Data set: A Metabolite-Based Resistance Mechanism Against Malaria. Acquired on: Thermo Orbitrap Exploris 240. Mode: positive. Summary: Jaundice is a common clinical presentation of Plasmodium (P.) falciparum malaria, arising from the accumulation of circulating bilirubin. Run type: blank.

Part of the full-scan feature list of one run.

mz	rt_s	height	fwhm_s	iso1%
561.5627	506	1.8e4	4	-
274.1414	506	1.6e4	16	-
307.8054	506	1.6e4	5	-
311.7988	506	1.4e4	6	-
461.6202	506	1.2e4	4	-
210.1341	506	1.1e4	9	-
272.7689	506	9.5e3	5	-
74.0948	507	5.1e4	21	-
314.7787	507	3.9e4	5	-
316.7757	507	2.8e4	5	-
330.7525	507	1.7e4	4	-
501.6075	507	1.5e4	4	-
560.5649	507	1.3e4	4	-
200.8587	507	1.2e4	5	-
289.1613	507	1.2e4	12	-
132.0652	507	1.1e4	24	-
206.8934	508	5.7e4	6	-
208.8904	508	3.6e4	6	-
89.0788	508	1.4e4	115	-
222.8673	508	1.4e4	5	-
273.1666	509	7.2e4	16	12
232.8960	509	4.5e4	9	-
287.8343	509	3.0e4	5	-
400.8262	509	2.7e4	4	-
274.8808	509	2.4e4	4	-
234.8932	509	2.3e4	9	-
286.8364	509	2.3e4	6	-
470.8105	509	2.1e4	7	-
355.8214	509	2.1e4	6	-
385.2913	509	2.0e4	12	-
231.1197	509	1.7e4	18	-
289.8313	509	1.7e4	9	-
288.8330	509	1.7e4	6	-
259.1509	509	1.4e4	17	-
137.1070	509	9.9e3	7	-
410.8552	509	6.7e4	5	-
104.0703	509	6.5e4	721	-
297.8631	509	6.3e4	9	-
299.1821	509	6.2e4	9	-
284.9094	509	6.1e4	6	-
139.0475	509	5.9e4	8	-
342.8679	509	5.3e4	5	-
412.8522	509	4.2e4	4	-
331.2083	509	4.2e4	18	-
478.8424	509	4.0e4	5	-
344.8650	509	3.2e4	5	-
480.8394	509	2.7e4	4	-
425.2864	509	2.6e4	12	-
436.8580	509	2.6e4	5	-
298.8614	509	2.5e4	8	-
355.2811	509	2.3e4	15	-
105.0420	509	2.3e4	12	-
614.8167	509	2.2e4	4	-
389.2499	509	2.1e4	15	-
423.8089	509	2.0e4	6	-
167.0789	509	1.8e4	6	-
257.1354	509	1.7e4	16	-
399.3071	509	1.6e4	14	-
491.7962	509	1.5e4	5	-
187.0936	509	1.5e4	13	-
425.8056	509	1.4e4	4	-
295.1509	509	1.4e4	6	-
317.1926	509	1.4e4	16	-
148.9348	509	1.3e4	5	-
144.0652	509	1.2e4	47	-
245.1354	509	1.2e4	15	-
426.8289	509	1.0e4	4	-
98.0598	509	9.6e3	14	-
329.1564	509	9.3e3	5	-
498.9000	510	9.0e4	5	-
209.1699	510	8.8e4	6	-
488.8712	510	8.2e4	5	-
215.1248	510	7.7e4	21	-
374.8813	510	7.3e4	6	-
250.1771	510	6.0e4	8	-
352.2450	510	5.5e4	6	-
556.8583	510	5.2e4	5	-
433.8375	510	4.8e4	6	-
354.8937	510	4.7e4	5	-
341.2654	510	4.4e4	7	-
182.0896	510	4.1e4	6	-
422.8810	510	3.4e4	5	-
432.8397	510	3.3e4	6	-
364.8525	510	3.1e4	7	-
160.1804	510	3.0e4	6	-
195.1099	510	2.9e4	6	-
546.8299	510	2.9e4	5	-
299.8601	510	2.8e4	8	-
89.1070	510	2.8e4	63	-
501.8249	510	2.7e4	6	-
490.8682	510	2.6e4	4	-
500.8270	510	2.5e4	5	-
286.9066	510	2.4e4	6	-
288.9213	510	2.2e4	6	-
366.8485	510	2.1e4	6	-
201.1092	510	2.1e4	14	-
434.8355	510	2.0e4	6	-
368.8707	510	2.0e4	8	-
220.9340	510	2.0e4	8	-
215.0885	510	2.0e4	9	-
